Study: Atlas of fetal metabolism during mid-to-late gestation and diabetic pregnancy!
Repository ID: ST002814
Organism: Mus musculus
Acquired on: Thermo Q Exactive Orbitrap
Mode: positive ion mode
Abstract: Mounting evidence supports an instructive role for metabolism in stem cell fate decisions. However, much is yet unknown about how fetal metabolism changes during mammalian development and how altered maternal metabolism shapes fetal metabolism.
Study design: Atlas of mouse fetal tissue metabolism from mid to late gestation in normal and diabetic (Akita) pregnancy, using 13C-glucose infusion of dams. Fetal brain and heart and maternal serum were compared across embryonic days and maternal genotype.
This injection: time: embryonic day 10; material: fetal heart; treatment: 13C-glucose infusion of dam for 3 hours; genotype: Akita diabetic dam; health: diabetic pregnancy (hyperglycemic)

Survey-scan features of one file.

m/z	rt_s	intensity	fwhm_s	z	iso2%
156.1077	137	1.2e5	35	-	-
120.0562	140	2.5e5	21	-	-
468.3894	140	1.7e5	32	-	-
131.1183	140	1.2e5	32	-	-
79.0221	143	3.1e5	199	-	-
170.1486	143	1.7e5	44	-	-
332.3319	143	1.3e5	35	-	-
432.2394	143	7.3e4	18	-	-
304.3003	146	2.4e5	36	-	-
156.0507	146	2.1e5	38	-	-
282.4091	146	1.6e5	24	-	-
154.0866	146	1.2e5	36	-	-
313.3219	146	1.2e5	21	-	-
240.1446	146	1.2e5	33	-	-
153.1108	146	1.1e5	60	-	-
244.2641	149	2.3e5	51	-	-
223.1181	149	1.4e5	42	-	-
175.0905	149	1.3e5	618	-	-
170.0969	152	2.3e5	44	-	-
159.1131	152	1.5e5	48	-	-
132.1023	152	1.3e5	42	-	-
152.0710	152	7.3e4	43	-	-
170.1785	155	2.9e5	30	-	-
130.0867	155	2.7e5	39	-	-
170.1241	155	2.2e5	50	-	-
170.0611	158	2.5e5	30	-	-
188.1357	158	2.5e5	54	-	-
142.0947	158	1.2e5	33	-	-
156.1556	158	9.5e4	24	-	-
172.1951	158	8.9e4	27	-	-
335.1641	158	6.9e4	30	-	-
318.1918	158	6.6e4	21	-	-
351.1592	158	6.5e4	33	-	-
153.0663	161	3.2e5	39	-	-
188.1037	161	2.2e5	27	-	-
244.1185	161	1.8e5	53	-	-
219.1426	161	1.2e5	42	-	-
315.1921	161	1.1e5	39	-	-
208.1339	161	8.1e4	27	-	-
157.1340	161	8.1e4	37	-	-
130.9670	161	7.7e4	46	-	-
250.0941	161	7.0e4	27	-	-
273.1814	161	5.2e4	52	-	-
189.0623	161	5.0e4	31	-	-
209.1178	161	4.6e4	24	-	-
219.1708	164	3.0e5	63	-	-
226.0845	164	2.9e5	60	-	-
188.1402	164	1.8e5	53	-	-
198.1109	164	1.5e5	51	-	-
170.1278	164	1.4e5	45	-	-
383.2167	164	1.2e5	52	-	-
192.0693	164	1.1e5	39	-	-
259.1659	164	9.6e4	46	-	-
191.1072	164	9.0e4	52	-	-
301.1763	164	8.7e4	49	-	-
166.1079	164	6.9e4	37	-	-
155.0707	164	6.7e4	33	-	-
304.2126	164	6.6e4	18	-	-
281.2231	164	6.0e4	40	-	-
313.2128	164	5.8e4	18	-	-
226.1290	164	5.3e4	46	-	-
295.1326	164	4.9e4	21	-	-
200.1401	167	3.0e5	46	-	-
189.1255	167	2.3e5	66	-	-
358.2342	167	1.5e5	54	-	-
421.1983	167	1.3e5	31	-	-
664.3238	167	1.1e5	45	-	-
237.9116	167	1.1e5	33	-	-
635.3332	167	9.2e4	18	-	-
148.0972	167	7.8e4	27	-	-
274.1655	167	7.8e4	43	-	-
824.4277	167	7.1e4	15	-	-
385.2320	167	7.0e4	21	-	-
120.0660	167	6.7e4	33	-	-
310.2492	167	6.3e4	40	-	-
232.1185	167	6.2e4	58	-	-
151.0758	167	4.5e4	40	-	-
157.0864	170	1.5e5	87	-	-
234.1342	170	1.2e5	70	-	-
244.9981	170	1.1e5	37	-	-
138.0554	170	9.1e4	52	-	-
164.1286	170	5.8e4	33	-	-
189.2004	170	5.8e4	30	-	-
105.9541	170	5.2e4	21	-	-
262.0246	173	2.7e5	52	-	-
188.1115	173	1.7e5	50	-	-
175.0506	173	1.5e5	40	-	-
188.1427	173	1.4e5	49	-	-
145.9859	173	1.3e5	71	-	-
170.1299	173	9.9e4	30	-	-
309.1483	173	4.5e4	31	-	-
188.0629	176	2.7e5	30	-	-
170.0973	176	1.8e5	16	-	-
121.0402	176	1.2e5	40	-	-
361.2339	176	9.6e4	28	-	-
286.1767	176	8.9e4	49	-	-
127.0759	176	7.6e4	43	-	-
214.1078	176	6.3e4	58	-	-
191.1360	176	5.5e4	18	-	-
147.0768	176	4.1e4	15	-	-
